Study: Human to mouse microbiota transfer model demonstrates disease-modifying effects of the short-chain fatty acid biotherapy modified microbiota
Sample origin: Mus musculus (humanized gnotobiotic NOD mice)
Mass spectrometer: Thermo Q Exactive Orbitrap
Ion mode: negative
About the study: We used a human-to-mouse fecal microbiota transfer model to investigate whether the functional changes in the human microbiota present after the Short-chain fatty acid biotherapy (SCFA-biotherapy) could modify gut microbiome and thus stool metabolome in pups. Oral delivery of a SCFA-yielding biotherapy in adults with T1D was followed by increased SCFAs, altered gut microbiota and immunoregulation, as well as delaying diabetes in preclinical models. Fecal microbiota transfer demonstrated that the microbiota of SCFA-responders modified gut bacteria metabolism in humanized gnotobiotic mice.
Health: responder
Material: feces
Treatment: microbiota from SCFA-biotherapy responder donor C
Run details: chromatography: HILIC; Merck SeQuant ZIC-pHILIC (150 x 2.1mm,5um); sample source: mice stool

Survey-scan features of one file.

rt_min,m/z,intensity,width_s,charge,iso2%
10.85,123.9019,1.5e6,184,-,-
10.85,271.0956,1.1e6,27,-,-
10.85,398.0544,1.1e6,9,-,-
10.85,248.0774,1.0e6,23,-,-
10.85,250.0385,7.4e5,11,-,-
10.85,339.0923,5.8e5,22,-,-
10.85,96.9596,5.0e5,13,-,-
10.85,328.1515,4.5e5,29,-,-
10.85,213.0407,4.3e5,12,-,-
10.85,222.0075,4.0e5,16,-,-
10.85,138.0559,4.0e5,11,-,-
10.85,157.0134,3.4e5,6,-,-
10.87,206.0077,2.2e6,7,-,-
10.87,272.1252,1.7e6,23,-,-
10.87,229.0184,1.6e6,16,-,-
10.87,93.0449,6.5e5,17,-,-
10.87,535.1530,6.3e5,10,-,-
10.87,315.0864,4.1e5,16,-,-
10.87,179.0020,3.4e5,9,-,-
10.87,92.0655,3.3e5,21,-,-
10.88,94.9805,1.8e6,56,-,-
10.88,276.0977,8.1e5,16,-,-
10.88,128.0714,6.6e5,16,-,-
10.88,217.0353,5.8e5,5,-,-
10.88,121.0293,5.4e5,22,-,-
10.88,230.0661,3.9e5,10,-,-
10.88,263.0222,3.8e5,8,-,-
10.88,180.0777,3.7e5,12,-,-
10.88,132.0451,2.9e5,7,-,-
10.90,351.0552,1.5e6,15,-,-
10.90,246.0518,6.8e5,10,-,-
10.90,136.0342,6.2e5,12,-,-
10.90,397.1605,6.1e5,33,-,-
10.90,196.0286,4.8e5,12,-,-
10.90,220.0722,4.7e5,10,-,-
10.90,350.0709,4.2e5,7,-,-
10.90,165.0658,4.0e5,26,-,-
10.90,114.0194,3.8e5,15,-,-
10.90,162.0630,3.6e5,5,-,-
10.90,341.0869,2.7e5,17,-,-
10.91,318.0827,1.0e6,11,-,-
10.91,268.5604,5.4e5,28,-,-
10.91,329.0477,4.6e5,15,-,-
10.91,215.1032,3.6e5,6,-,-
10.91,231.0400,3.5e5,7,-,-
10.93,433.0881,1.3e6,15,-,-
10.93,135.0661,7.9e5,28,-,-
10.93,235.0275,3.6e5,8,-,-
10.93,213.0878,3.0e5,11,-,-
10.94,305.1252,2.5e6,14,-,-
10.94,365.0984,1.4e6,12,1,-
10.94,323.0771,7.5e5,14,-,-
10.94,267.0963,7.1e5,21,-,-
10.94,223.0829,5.4e5,17,-,-
10.94,322.0926,4.3e5,12,-,-
10.94,250.0720,3.7e5,22,-,-
10.94,253.1191,3.7e5,11,-,-
10.94,108.0502,2.8e5,12,-,-
10.94,227.0664,2.3e5,12,-,-
10.94,183.0382,2.3e5,4,-,-
10.94,194.0933,2.3e5,14,-,-
10.96,299.1365,1.7e6,16,1,-
10.96,115.0035,8.5e5,30,-,-
10.96,257.0781,5.1e5,13,-,-
10.96,295.1296,4.4e5,21,-,-
10.96,265.0933,3.9e5,40,-,-
10.96,202.0357,3.4e5,10,-,-
10.96,346.1399,3.4e5,5,-,-
10.96,251.0557,2.9e5,23,-,-
10.96,330.1668,2.7e5,30,-,-
10.96,237.1241,2.4e5,95,-,-
10.96,133.0143,2.3e5,12,-,-
10.97,150.0419,7.4e5,16,-,-
10.97,261.0614,5.9e5,16,-,-
10.97,310.0180,3.3e5,12,-,-
10.99,231.0506,2.4e6,33,-,-
10.99,146.0457,2.1e6,24,-,-
10.99,563.1384,5.2e5,17,-,-
10.99,277.2169,3.2e5,89,-,-
10.99,240.0869,2.9e5,27,-,-
11.00,285.1091,5.3e5,47,-,-
11.00,309.1451,5.2e5,15,-,-
11.00,163.0398,5.0e5,23,-,-
11.00,315.1198,3.2e5,44,-,-
11.00,224.0574,2.7e5,21,-,-
11.00,282.0836,2.3e5,5,-,-
11.02,166.0543,1.6e6,255,-,-
11.02,175.0245,1.1e6,15,-,-
11.02,307.1046,7.3e5,20,-,-
11.02,254.1029,6.0e5,29,-,-
11.02,181.0869,4.8e5,15,-,-
11.02,273.0871,4.1e5,16,-,-
11.02,130.0508,4.0e5,28,-,-
11.02,87.0086,3.4e5,39,-,-
11.02,199.0721,3.2e5,26,-,-
11.02,431.1182,3.0e5,25,-,-
11.02,216.0509,2.9e5,16,-,-
11.02,201.0768,2.6e5,10,-,-
11.02,373.1242,2.4e5,30,-,-
11.03,256.0939,8.7e5,37,-,-
11.03,256.2361,3.7e5,89,-,-
11.03,251.0227,2.9e5,16,-,-
11.03,369.1409,2.6e5,9,-,-
11.05,304.1035,7.9e5,70,-,-
11.05,191.0197,3.6e5,16,-,-
11.05,131.0905,3.5e5,12,-,-
11.05,198.0403,3.4e5,14,-,-
11.05,279.0976,3.1e5,8,-,-
11.05,236.0551,2.8e5,17,-,-
11.05,204.0593,2.4e5,15,-,-
11.06,137.1043,2.1e6,16,-,-
11.06,176.0562,1.6e6,36,-,-
11.06,182.0127,5.6e5,12,-,-
11.06,120.0502,5.6e5,44,-,-
11.06,195.0330,3.9e5,23,-,-
11.06,144.0300,3.6e5,18,-,-
11.08,241.0827,4.2e5,20,-,-
11.08,301.1404,4.1e5,16,-,-
11.08,137.0243,3.8e5,16,-,-
11.08,298.0558,2.4e5,21,-,-
11.09,565.1183,7.2e5,34,-,-
11.09,212.0927,2.4e5,23,-,-
11.11,276.0735,1.6e6,16,-,-
11.11,283.1300,5.9e5,21,-,-
11.11,138.0195,3.1e5,17,-,-
11.11,136.0402,2.5e5,30,-,-
11.12,204.0301,1.4e6,15,-,-
11.12,245.1140,6.5e5,35,-,-
11.12,234.0521,4.9e5,13,-,-
11.12,174.0771,4.4e5,22,-,-
11.12,181.0596,3.8e5,21,-,-
11.12,360.1416,3.2e5,16,-,-
11.12,225.0386,2.9e5,17,-,-
11.12,213.0516,2.8e5,11,-,-
11.12,784.1465,2.7e5,10,-,-
11.12,316.1512,2.3e5,34,-,-
11.14,137.0355,1.8e6,20,-,-
11.14,323.1231,6.5e5,18,-,-
11.14,261.1343,6.0e5,16,-,-
11.14,171.0774,3.3e5,16,-,-
11.14,415.0873,2.8e5,21,-,-
11.14,246.0615,2.7e5,17,-,-
11.14,120.0383,2.3e5,16,-,-
11.15,332.0772,7.5e5,16,-,-
11.15,239.1035,5.6e5,21,-,-
11.15,285.0613,5.0e5,27,-,-
11.15,243.0173,3.5e5,31,-,-
11.17,282.0565,6.0e5,34,-,-
11.17,275.1134,2.3e5,18,-,-
11.19,455.0966,4.8e5,15,-,-
11.19,184.0250,3.9e5,26,-,-
11.19,172.0250,3.6e5,17,-,-
11.19,383.0783,3.6e5,16,-,-
11.20,182.0570,7.8e5,24,-,-
11.20,347.1135,7.4e5,27,-,-
11.20,167.0018,5.5e5,13,-,-
11.20,154.0145,3.4e5,14,-,-
11.20,243.0613,2.8e5,27,-,-
11.20,179.0823,2.8e5,14,-,-
11.20,445.1337,2.4e5,11,-,-
11.20,222.0859,2.4e5,10,-,-
11.22,260.0770,1.5e6,32,-,-
11.22,149.0719,1.2e6,17,-,-
11.22,218.0665,1.2e6,33,-,-
11.22,189.0334,1.1e6,17,-,-
11.22,284.0448,7.9e5,14,-,-
11.22,185.0566,7.2e5,48,-,-
11.22,259.0704,5.3e5,15,-,-
11.22,293.0879,5.0e5,57,-,-
11.23,175.0610,2.0e6,45,1,-
11.23,116.0716,1.6e6,16,-,-
11.23,273.0614,1.5e6,36,1,-
11.23,197.0124,8.0e5,15,-,-
11.23,309.1067,7.7e5,19,-,-
11.23,277.1288,6.6e5,50,-,-
11.23,189.0767,5.2e5,35,-,-
11.23,291.0721,3.7e5,23,-,-
11.23,373.0749,3.7e5,19,-,-
11.23,191.0825,3.1e5,15,-,-
11.23,118.9419,3.0e5,18,-,-
11.23,468.1488,2.7e5,22,-,-
11.23,85.0293,2.6e5,65,-,-
11.23,199.0612,2.5e5,26,-,-
11.23,358.1136,2.4e5,13,-,-
11.25,117.0192,5.6e5,24,-,-
11.25,446.1774,4.9e5,15,-,-
11.25,421.1351,4.2e5,40,-,-
11.25,560.1151,3.2e5,23,2,-
11.25,264.1087,2.4e5,24,-,-
11.25,168.0664,2.3e5,24,-,-
11.26,122.9756,1.3e6,14,-,-
11.26,178.0732,1.2e6,16,-,-
11.26,319.0606,9.1e5,14,-,-
11.26,242.0666,5.0e5,23,-,-
11.26,266.0270,3.8e5,16,-,-
11.26,197.0930,2.9e5,23,-,-
11.26,280.0936,2.6e5,28,-,-
11.26,152.0022,2.5e5,12,-,-
11.28,152.0356,4.3e5,17,-,-
11.28,397.1858,4.1e5,14,-,-
11.28,181.0176,3.7e5,13,-,-
11.28,108.0453,3.7e5,15,-,-
11.28,282.2518,3.5e5,58,-,-
11.29,319.0819,2.0e6,17,-,-
11.29,281.1139,6.2e5,24,-,-
11.29,153.0191,4.5e5,21,-,-
11.29,215.0668,3.2e5,19,-,-
11.29,196.0283,2.7e5,12,-,-
11.29,179.0018,2.5e5,14,-,-
11.31,205.0351,2.2e6,19,-,-
11.31,197.0454,1.2e6,38,1,-
11.31,180.0277,7.5e5,19,-,-
11.31,449.1291,6.8e5,26,1,-
11.31,188.0563,6.5e5,30,-,-
11.31,159.0375,6.2e5,14,-,-
11.31,157.0505,5.7e5,39,-,-
11.31,188.1007,4.9e5,12,-,-
11.31,209.0123,4.0e5,29,-,-
11.31,401.0735,3.5e5,16,-,-
11.31,189.0878,3.1e5,17,-,-
11.31,126.0559,2.4e5,32,-,-
11.32,176.0021,5.4e5,16,-,-
11.32,350.1205,4.1e5,29,-,-
11.32,242.0278,3.0e5,15,-,-
11.32,239.0565,2.8e5,36,-,-
11.34,269.1142,6.1e5,34,-,-
11.34,176.0464,2.4e5,18,-,-
11.34,234.0982,2.3e5,29,-,-
11.35,214.0829,5.8e5,32,-,-
11.35,320.0825,3.2e5,18,-,-
11.35,273.0809,3.0e5,13,-,-
11.35,156.0777,2.9e5,16,-,-
11.37,333.1307,4.9e5,19,-,-
11.37,154.0573,4.5e5,11,-,-
11.37,193.0174,4.0e5,16,-,-
11.37,385.0813,4.0e5,15,-,-
11.37,328.1022,2.5e5,82,-,-
11.37,301.1237,2.4e5,23,-,-
11.38,408.1152,2.7e5,16,-,-
11.40,171.0662,3.6e5,26,-,-
11.40,245.1026,2.3e5,40,-,-
11.41,232.0825,1.1e6,50,-,-
11.41,282.0289,8.4e5,16,-,-
11.41,355.1007,3.1e5,17,-,-
11.41,343.1156,2.3e5,20,-,-
11.43,181.0505,2.5e6,17,-,-
11.43,300.1204,1.6e6,42,-,-
11.43,257.0662,8.5e5,41,-,-
11.43,229.0825,5.0e5,28,-,-
11.43,219.0873,4.1e5,26,-,-
11.43,270.1095,3.4e5,17,-,-
11.43,349.1143,2.4e5,15,-,-
11.44,201.0510,2.3e5,35,-,-
11.46,389.1732,4.9e5,19,-,-
11.46,236.0233,2.4e5,13,-,-
11.47,325.1531,5.2e5,28,-,-
11.47,156.0493,4.2e5,11,-,-
11.47,240.0974,3.9e5,17,-,-
11.47,273.1338,3.8e5,13,-,-
11.47,224.0233,2.9e5,20,-,-
11.49,172.0978,2.3e6,37,1,-
11.49,244.0821,9.6e5,56,-,-
11.49,223.0460,6.9e5,25,-,-
11.49,258.1094,4.9e5,45,-,-
11.49,314.0872,3.6e5,59,-,-
11.50,184.0726,2.8e5,16,-,-
11.52,172.0614,1.0e6,31,-,-
11.52,292.0495,9.3e5,15,1,-
11.52,267.0504,4.7e5,68,-,-
11.52,227.0671,3.1e5,29,-,-
11.52,284.1255,2.9e5,21,-,-
11.52,201.0879,2.3e5,32,-,-
11.54,327.0716,1.6e6,16,-,-
11.54,185.0930,3.7e5,24,-,-
11.55,143.0587,5.4e5,12,-,-
11.55,411.2031,3.5e5,19,-,-
11.57,514.3239,1.6e6,27,-,-
11.57,121.0292,6.9e5,17,-,-
11.57,239.0675,5.5e5,14,-,-
11.57,173.0567,3.8e5,52,-,-
11.57,241.0714,2.8e5,47,-,-
11.57,187.0247,2.7e5,28,-,-
11.58,216.1133,2.1e6,17,-,-
11.58,203.0131,3.8e5,11,-,-
11.58,256.1665,2.9e5,14,-,-
11.58,184.0977,2.3e5,17,-,-
11.58,509.0917,2.3e5,17,-,-
11.60,313.1044,7.8e5,24,1,-
11.60,170.0570,7.5e5,16,-,-
11.60,238.0953,3.1e5,17,-,-
11.60,505.1561,2.9e5,18,-,-
11.60,114.9361,2.6e5,83,-,-
11.60,416.0864,2.3e5,12,-,-
11.61,343.1624,1.3e6,17,1,-
11.61,290.1144,4.3e5,13,-,-
11.61,275.0889,4.1e5,37,-,-
11.61,191.0197,3.8e5,22,-,-
11.61,353.0843,3.7e5,16,-,-
11.61,276.0497,2.6e5,27,-,-
11.63,128.0351,2.4e6,46,-,-
11.63,259.1298,1.6e6,21,1,-
11.63,410.1313,5.7e5,16,-,-
11.63,330.1043,5.0e5,16,-,-
11.63,515.3271,4.9e5,24,-,-
11.63,345.0973,4.5e5,21,-,-
11.63,511.1768,4.5e5,18,-,-
11.63,321.0609,4.0e5,18,-,-
11.63,740.4925,3.9e5,29,-,-
11.63,87.0087,3.8e5,23,-,-
11.63,290.1408,2.5e5,20,-,-
11.64,283.0784,1.3e6,15,-,-
11.64,159.0105,1.0e6,12,-,-
11.64,187.1086,1.0e6,14,-,-
11.64,204.0870,6.9e5,37,-,-
11.64,285.0939,5.9e5,16,-,-
11.64,403.1043,4.1e5,18,-,-
11.64,346.0803,3.7e5,12,-,-
11.64,158.0141,3.3e5,12,-,-
11.64,407.1663,2.7e5,9,-,-
11.66,147.0297,1.3e6,14,-,-
11.66,129.0192,8.1e5,19,-,-
11.67,94.9804,1.6e6,13,-,-
11.67,225.0644,4.2e5,18,-,-
11.67,249.1088,3.9e5,12,-,-
11.67,254.1144,3.3e5,16,-,-
11.67,199.0723,2.8e5,36,-,-
11.69,205.0715,2.6e6,34,1,-
11.69,329.1025,2.0e6,18,-,-
11.69,228.0512,3.5e5,38,-,-
11.69,412.1851,2.7e5,9,-,-
11.70,222.0982,2.3e6,19,-,-
11.70,131.0348,9.0e5,16,-,-
11.70,288.0709,8.3e5,19,-,-
11.70,172.9912,7.9e5,17,-,-
11.70,220.0824,6.7e5,53,-,-
11.70,209.0456,5.3e5,26,-,-
11.70,167.0348,3.1e5,18,-,-
11.70,146.0821,2.3e5,29,-,-
11.70,216.0598,2.3e5,21,-,-
11.72,395.1198,8.2e5,19,-,-
11.72,269.0783,4.4e5,18,-,-
11.72,198.0882,4.3e5,26,-,-
11.72,164.0351,2.7e5,27,-,-
11.73,347.1469,6.7e5,18,-,-
11.73,256.0590,3.7e5,15,-,-
11.73,223.0611,3.0e5,19,-,-
11.73,258.0746,2.5e5,18,-,-
11.75,153.0391,2.3e6,16,2,-
11.75,133.0505,3.9e5,27,-,-
11.75,258.0612,3.9e5,53,-,-
11.76,267.0722,1.5e6,18,-,-
11.76,175.0721,6.3e5,16,-,-
11.76,217.0354,3.8e5,27,-,-
11.76,513.1934,3.1e5,19,-,-
11.76,320.0779,2.8e5,27,-,-
11.76,415.1714,2.8e5,48,-,-
11.76,396.1182,2.8e5,12,-,-
11.78,227.0556,4.5e5,54,-,-
11.79,211.0720,4.0e5,22,-,-
11.81,313.0562,8.1e5,24,-,-
11.81,180.0412,4.3e5,17,-,-
11.81,138.0672,4.2e5,26,-,-
11.81,322.1152,4.2e5,27,-,-
11.81,453.1508,3.0e5,28,-,-
11.81,355.1151,2.7e5,16,-,-
11.81,339.1919,2.3e5,11,-,-
11.82,274.1408,1.2e6,16,1,-
11.82,535.1082,3.4e5,20,-,-
11.82,225.0986,2.8e5,16,-,-
11.82,432.1500,2.8e5,53,-,-
11.82,311.0876,2.6e5,18,-,-
11.82,306.0644,2.6e5,32,-,-
11.82,351.0864,2.5e5,38,-,-
11.82,371.1442,2.3e5,31,-,-
11.84,151.0260,1.8e6,15,-,-
11.84,349.1616,5.3e5,16,-,-
11.84,323.1238,2.5e5,18,-,-
11.85,289.0561,2.8e5,28,-,-
11.87,290.1219,5.0e5,27,-,-
11.87,290.0322,3.0e5,5,-,-
11.87,216.0509,2.5e5,59,-,-
11.87,210.0693,2.4e5,17,-,-
11.87,123.0451,2.3e5,21,-,-
11.89,242.0780,2.5e6,16,1,-
11.89,152.9957,1.5e6,17,-,-
11.89,329.1469,7.2e5,19,-,-
11.89,319.1148,6.5e5,18,-,-
11.89,563.1394,3.7e5,19,-,-
11.89,293.1078,3.0e5,16,-,-
11.89,215.0380,2.8e5,15,-,-
11.89,251.0559,2.6e5,65,-,-
11.89,299.1243,2.5e5,51,-,-
11.90,264.0601,2.4e5,12,-,-
11.92,220.0394,1.7e6,15,-,-
11.92,431.0823,1.2e6,23,1,-
11.92,121.0505,1.0e6,16,-,-
11.92,182.0569,9.1e5,28,-,-
11.92,317.0816,6.8e5,16,-,-
11.92,306.1194,4.9e5,101,-,-
11.92,130.0984,4.0e5,58,-,-
